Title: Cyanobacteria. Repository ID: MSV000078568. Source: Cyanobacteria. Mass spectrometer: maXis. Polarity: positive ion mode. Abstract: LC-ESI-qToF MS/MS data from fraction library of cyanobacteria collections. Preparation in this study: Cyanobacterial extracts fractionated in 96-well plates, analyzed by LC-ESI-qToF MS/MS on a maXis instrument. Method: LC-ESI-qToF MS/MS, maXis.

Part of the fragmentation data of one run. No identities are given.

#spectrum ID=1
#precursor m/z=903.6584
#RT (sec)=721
625.5678 / 999
227.0579 / 668
538.5187 / 564
565.5141 / 362
626.5638 / 271
537.5114 / 216
581.5552 / 200
539.5176 / 187
566.5233 / 184
503.4837 / 183
520.4885 / 169
521.5093 / 161
608.5492 / 161
606.5740 / 139
703.2021 / 134
627.5691 / 127
499.1427 / 126
363.1029 / 125
886.9980 / 106
635.1855 / 102
607.5464 / 99
431.1232 / 98
885.9946 / 95
266.0904 / 82
662.6224 / 79
492.4915 / 77
519.4913 / 77
771.2290 / 77
END

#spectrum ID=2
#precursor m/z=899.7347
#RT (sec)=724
625.5660 / 999
565.5140 / 633
538.5163 / 547
537.5086 / 412
626.5710 / 354
607.5410 / 319
227.0587 / 276
521.5045 / 260
503.4818 / 238
519.4900 / 212
520.4949 / 208
898.1709 / 173
503.5192 / 155
566.5186 / 151
606.5482 / 148
539.5206 / 135
591.5392 / 134
635.5906 / 131
460.4470 / 125
885.9830 / 120
581.5547 / 112
624.5621 / 112
799.9441 / 112
886.9818 / 112
522.5189 / 110
582.5532 / 110
898.1074 / 99
459.4396 / 91
END

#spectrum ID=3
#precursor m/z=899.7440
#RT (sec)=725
625.5646 / 999
565.5137 / 922
538.5142 / 726
537.5043 / 525
607.5438 / 429
626.5687 / 374
521.5006 / 270
520.4962 / 255
503.4846 / 178
885.9726 / 172
608.5449 / 170
493.4947 / 153
539.5148 / 150
581.5502 / 148
575.5352 / 138
582.5618 / 138
606.5438 / 129
566.5160 / 128
898.1541 / 119
504.4951 / 117
816.9305 / 116
477.4967 / 111
548.5338 / 103
606.5305 / 100
886.9879 / 95
519.4857 / 94
887.9703 / 91
624.5995 / 88
END

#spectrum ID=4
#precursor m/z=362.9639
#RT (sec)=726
227.0051 / 999
159.0007 / 468
305.2210 / 94
160.0062 / 87
105.0963 / 78
194.1937 / 78
297.3024 / 73
252.9326 / 72
361.3294 / 72
360.2915 / 70
244.7841 / 68
228.0044 / 60
264.1872 / 60
294.2729 / 60
261.1871 / 57
263.7733 / 56
361.2399 / 51
END

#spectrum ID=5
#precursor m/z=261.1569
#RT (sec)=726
179.2249 / 999
89.8908 / 862
259.1750 / 529
END

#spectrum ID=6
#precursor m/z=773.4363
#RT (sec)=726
227.0054 / 999
158.9996 / 561
431.0180 / 497
771.6742 / 425
499.0172 / 377
363.0145 / 281
567.0154 / 250
417.1016 / 241
229.0063 / 184
635.0168 / 171
473.1871 / 155
522.7197 / 150
494.6867 / 144
283.2138 / 121
771.7971 / 119
137.1637 / 110
362.8276 / 110
402.3336 / 110
663.6033 / 110
161.1690 / 108
147.1526 / 104
310.0695 / 104
704.0352 / 104
289.1737 / 102
361.0343 / 102
700.8384 / 102
570.0209 / 99
630.5842 / 99
END

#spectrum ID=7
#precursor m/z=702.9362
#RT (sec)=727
430.9144 / 999
226.9511 / 948
158.9623 / 487
498.8985 / 477
701.3877 / 251
401.2330 / 228
294.9346 / 222
362.9304 / 200
345.1598 / 183
566.8765 / 165
698.9836 / 157
634.8688 / 155
431.9139 / 145
289.0987 / 143
305.0781 / 137
700.5765 / 130
346.1678 / 128
432.9101 / 128
90.9764 / 122
263.1658 / 116
248.1592 / 110
523.6345 / 108
701.4317 / 108
669.4385 / 106
199.0951 / 102
531.3133 / 102
553.3920 / 100
659.2943 / 100
END

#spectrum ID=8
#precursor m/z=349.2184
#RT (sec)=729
347.2422 / 999
347.1743 / 913
211.1334 / 629
306.2370 / 506
283.0495 / 481
245.1246 / 457
END

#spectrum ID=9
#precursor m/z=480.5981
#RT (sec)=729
441.2910 / 999
349.0905 / 546
270.2990 / 515
158.9630 / 505
268.2970 / 484
477.2654 / 474
444.0728 / 463
464.5172 / 453
256.7538 / 443
415.2660 / 433
297.1220 / 422
129.0662 / 412
258.2788 / 412
284.2997 / 412
400.8382 / 412
216.9155 / 402
286.3133 / 402
291.2408 / 391
446.1260 / 391
285.3006 / 381
343.2107 / 381
245.2679 / 360
396.9826 / 360
478.2616 / 360
254.2814 / 350
405.2126 / 340
478.5405 / 319
END

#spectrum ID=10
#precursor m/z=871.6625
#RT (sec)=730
593.2756 / 999
594.2809 / 400
533.2516 / 382
592.2650 / 320
595.2802 / 264
871.6677 / 226
226.9519 / 215
566.8867 / 127
430.9144 / 91
534.2568 / 87
832.2805 / 82
158.9627 / 80
362.9240 / 80
517.3339 / 56
868.5968 / 55
603.4680 / 55
702.8644 / 52
830.2884 / 51
286.9135 / 49
773.5730 / 47
519.2256 / 46
551.0691 / 46
672.4735 / 43
337.1638 / 42
437.3595 / 41
694.1823 / 41
811.6647 / 41
272.0527 / 40
END

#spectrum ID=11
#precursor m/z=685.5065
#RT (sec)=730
683.4359 / 999
226.9495 / 272
617.5202 / 176
327.0652 / 141
482.7776 / 139
520.5891 / 139
281.0545 / 133
328.0702 / 128
351.2399 / 128
683.5177 / 128
297.2357 / 125
619.5049 / 125
683.9066 / 125
531.6908 / 122
651.4093 / 122
269.0216 / 119
421.2047 / 119
466.2206 / 119
618.5159 / 119
384.1383 / 117
343.2260 / 114
356.0866 / 114
563.2119 / 114
628.6727 / 114
352.8193 / 111
357.0587 / 111
379.9256 / 111
137.0451 / 109
END

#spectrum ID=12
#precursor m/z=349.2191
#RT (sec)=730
347.2537 / 999
347.1667 / 905
205.1617 / 541
238.2504 / 517
305.2631 / 506
172.1142 / 447
303.2324 / 447
289.1426 / 423
END

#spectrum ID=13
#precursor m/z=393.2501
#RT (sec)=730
158.9646 / 999
390.9632 / 466
226.9562 / 457
317.7140 / 428
350.2782 / 409
335.2135 / 371
351.9564 / 362
329.2536 / 352
391.1992 / 314
END

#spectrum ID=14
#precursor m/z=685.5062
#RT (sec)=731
683.5934 / 999
227.0046 / 422
625.1219 / 173
391.2909 / 160
617.6523 / 158
474.7635 / 145
618.6536 / 145
536.4521 / 137
344.9753 / 132
485.4439 / 132
553.0641 / 129
682.5231 / 127
135.0920 / 124
671.1575 / 124
683.1404 / 124
255.3205 / 122
377.2879 / 122
481.8677 / 122
505.3070 / 122
619.6767 / 122
496.4008 / 119
646.9619 / 119
678.2072 / 119
END

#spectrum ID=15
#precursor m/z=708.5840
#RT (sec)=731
495.3830 / 999
663.6089 / 826
551.4607 / 669
496.3854 / 494
664.6129 / 422
439.3058 / 419
607.5321 / 262
552.4561 / 173
440.3102 / 141
665.6174 / 116
497.3913 / 107
553.4600 / 93
383.2295 / 67
608.5333 / 62
705.7196 / 52
147.1503 / 50
706.5782 / 43
495.0201 / 40
363.2586 / 39
368.1389 / 39
371.2464 / 39
696.1606 / 35
436.9001 / 35
705.6569 / 35
363.0165 / 34
666.6385 / 33
705.6099 / 33
227.0059 / 32
END

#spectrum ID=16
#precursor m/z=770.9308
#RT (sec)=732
227.0039 / 999
108.1044 / 413
499.0196 / 334
363.0098 / 277
567.0272 / 256
431.0143 / 234
158.9997 / 184
635.0203 / 184
473.1877 / 164
228.0090 / 118
703.0284 / 118
442.3923 / 111
495.4276 / 103
503.0724 / 103
441.4006 / 96
617.0515 / 96
315.0162 / 94
345.2341 / 88
227.1152 / 87
724.8187 / 87
246.0058 / 85
361.2780 / 85
417.1083 / 85
494.5021 / 85
403.0357 / 83
441.3630 / 83
500.0133 / 83
501.0075 / 83
END

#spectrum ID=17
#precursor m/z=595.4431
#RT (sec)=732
313.2903 / 999
227.0062 / 607
525.4232 / 518
592.7701 / 459
314.2974 / 429
99.0758 / 377
315.2918 / 363
592.7089 / 363
385.2003 / 355
509.4182 / 333
550.6655 / 333
592.5829 / 333
507.9233 / 325
492.7023 / 311
527.3928 / 311
302.9360 / 303
591.4980 / 303
595.4462 / 303
548.7149 / 288
550.7264 / 288
184.9289 / 281
526.4030 / 281
539.3788 / 274
157.0264 / 266
307.3412 / 266
313.9256 / 266
481.5138 / 266
537.6284 / 259
END

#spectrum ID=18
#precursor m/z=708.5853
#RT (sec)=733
495.4992 / 999
663.7658 / 837
551.5885 / 721
664.7706 / 578
496.5019 / 396
439.4089 / 270
607.6755 / 226
552.5911 / 182
665.7731 / 140
440.4153 / 98
608.6806 / 93
553.5969 / 57
383.3182 / 56
497.5049 / 42
609.6846 / 32
666.7859 / 27
251.1632 / 22
266.0837 / 21
639.7045 / 17
384.3153 / 17
471.4980 / 16
554.5986 / 16
687.8027 / 16
705.7531 / 16
456.4866 / 15
428.2216 / 15
663.9370 / 15
496.4266 / 14
END

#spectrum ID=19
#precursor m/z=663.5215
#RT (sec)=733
495.4973 / 999
439.4095 / 598
159.0360 / 441
363.1009 / 415
607.6760 / 379
496.4937 / 331
383.3198 / 312
227.0573 / 281
497.5121 / 253
608.7079 / 247
551.5865 / 216
384.3174 / 213
431.1236 / 196
308.2798 / 191
440.4112 / 177
327.2262 / 171
288.2773 / 154
595.7118 / 154
661.8581 / 152
552.5815 / 146
293.2738 / 143
425.3840 / 140
214.2555 / 135
525.0490 / 126
597.2724 / 126
255.1740 / 123
257.2834 / 121
328.2352 / 118
END

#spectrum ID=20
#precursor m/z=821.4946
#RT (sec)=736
685.6044 / 999
686.6035 / 540
227.0047 / 326
160.1548 / 228
687.6115 / 178
157.1497 / 152
363.0151 / 122
488.4482 / 118
818.8696 / 109
144.1296 / 99
197.2213 / 99
255.1536 / 94
218.9781 / 92
572.5020 / 92
173.1285 / 88
431.0163 / 88
785.7643 / 88
242.9855 / 86
515.0118 / 84
164.1550 / 82
544.5303 / 80
339.2749 / 79
514.9802 / 79
642.8466 / 79
773.6208 / 79
158.2019 / 77
521.5322 / 77
723.7000 / 77
END

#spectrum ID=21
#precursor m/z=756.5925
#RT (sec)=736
685.6012 / 999
686.6069 / 814
712.5541 / 598
753.6065 / 501
711.5504 / 445
687.6019 / 227
159.0040 / 204
227.0036 / 204
617.6486 / 168
94.0872 / 157
713.5623 / 130
95.0916 / 113
281.3191 / 111
660.7740 / 111
754.2620 / 111
474.3677 / 109
189.0589 / 107
283.2587 / 107
688.5989 / 105
487.0403 / 101
487.3390 / 101
453.4485 / 99
619.6418 / 99
551.4390 / 97
215.2301 / 94
656.4730 / 94
229.1761 / 92
713.4651 / 92
END

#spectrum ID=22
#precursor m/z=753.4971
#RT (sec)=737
709.3788 / 999
685.4349 / 915
711.3798 / 726
710.3827 / 697
686.4390 / 595
712.3804 / 431
687.4421 / 227
226.9480 / 184
430.9145 / 95
362.9238 / 89
688.4454 / 87
693.3588 / 84
265.9739 / 82
694.3488 / 81
713.3780 / 77
480.1861 / 76
694.2267 / 72
423.2560 / 71
684.4500 / 71
726.4598 / 71
387.2127 / 65
711.6811 / 64
309.0707 / 63
47.9062 / 62
182.9147 / 62
242.9260 / 60
622.7562 / 60
498.8419 / 59
END

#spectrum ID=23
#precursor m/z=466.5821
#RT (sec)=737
463.3092 / 999
158.9665 / 931
226.9450 / 931
300.8999 / 528
243.2798 / 470
214.2588 / 451
463.5129 / 432
431.2735 / 413
464.2928 / 413
294.1409 / 403
230.1575 / 394
384.1290 / 394
455.7986 / 384
265.9572 / 365
394.1595 / 355
389.2635 / 346
397.2870 / 336
463.7664 / 326
464.5179 / 288
242.2876 / 259
END

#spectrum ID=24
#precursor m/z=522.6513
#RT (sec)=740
520.8251 / 999
389.0318 / 617
252.9905 / 490
520.5944 / 463
184.9748 / 409
476.8156 / 402
217.0271 / 382
408.8778 / 375
497.8771 / 375
520.6511 / 375
227.0595 / 369
440.4923 / 369
486.5217 / 362
519.7770 / 349
522.6544 / 349
384.3221 / 335
385.3999 / 335
152.1010 / 322
185.0615 / 322
133.1409 / 315
437.4394 / 315
313.3503 / 308
319.2025 / 308
486.0226 / 308
509.4385 / 302
520.2923 / 302
331.0040 / 295
341.3682 / 295
END

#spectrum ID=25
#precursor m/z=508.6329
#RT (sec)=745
371.3353 / 999
227.0618 / 803
152.0390 / 749
307.0014 / 673
438.4391 / 662
439.3469 / 576
443.1083 / 576
506.0220 / 554
441.5084 / 489
165.0959 / 478
255.9689 / 478
292.3365 / 467
444.4166 / 467
470.0168 / 467
505.7657 / 467
437.4385 / 456
151.1444 / 445
417.4361 / 445
249.0699 / 423
505.5781 / 423
506.7761 / 423
159.0420 / 413
263.2430 / 413
488.0358 / 402
506.5148 / 391
171.1379 / 380
271.1038 / 380
372.3356 / 380
END

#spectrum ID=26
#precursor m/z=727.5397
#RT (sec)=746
685.7665 / 999
686.7692 / 477
421.0888 / 168
687.7607 / 165
389.0352 / 149
250.0353 / 135
227.0643 / 134
326.8153 / 88
589.4278 / 85
182.0404 / 82
319.3766 / 80
179.0847 / 78
341.0596 / 77
423.0977 / 77
593.0871 / 77
444.5383 / 75
640.1118 / 73
701.1832 / 73
678.8612 / 72
322.0288 / 67
371.3452 / 67
402.3477 / 67
703.7948 / 67
321.0151 / 65
725.7741 / 65
295.0862 / 64
386.3428 / 64
557.1359 / 64
END

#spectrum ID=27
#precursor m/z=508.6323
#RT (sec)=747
372.3498 / 999
371.3421 / 815
191.1934 / 735
259.9081 / 551
142.1233 / 539
490.0265 / 493
227.0641 / 482
233.9632 / 482
338.3160 / 471
437.4388 / 471
439.2207 / 471
442.5060 / 471
450.7007 / 471
505.5630 / 471
188.1558 / 459
439.4252 / 459
462.5642 / 436
315.9782 / 425
442.0161 / 425
309.0003 / 413
316.3251 / 413
370.9548 / 413
372.9934 / 413
405.4169 / 413
376.3495 / 402
504.3362 / 402
505.5031 / 402
506.7823 / 402
END

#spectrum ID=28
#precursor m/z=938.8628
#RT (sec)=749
227.0601 / 999
431.1203 / 448
635.1669 / 280
363.1013 / 179
522.8463 / 175
365.3047 / 172
703.2270 / 168
771.2487 / 164
699.6139 / 161
159.0447 / 137
874.1074 / 128
135.1203 / 125
701.7071 / 125
488.5497 / 121
589.7459 / 121
375.4065 / 119
339.3188 / 114
773.2841 / 114
891.0383 / 114
265.2747 / 112
201.0607 / 110
529.2581 / 110
559.6697 / 110
772.9742 / 107
577.6890 / 105
600.7071 / 105
610.3914 / 105
586.7381 / 101
END
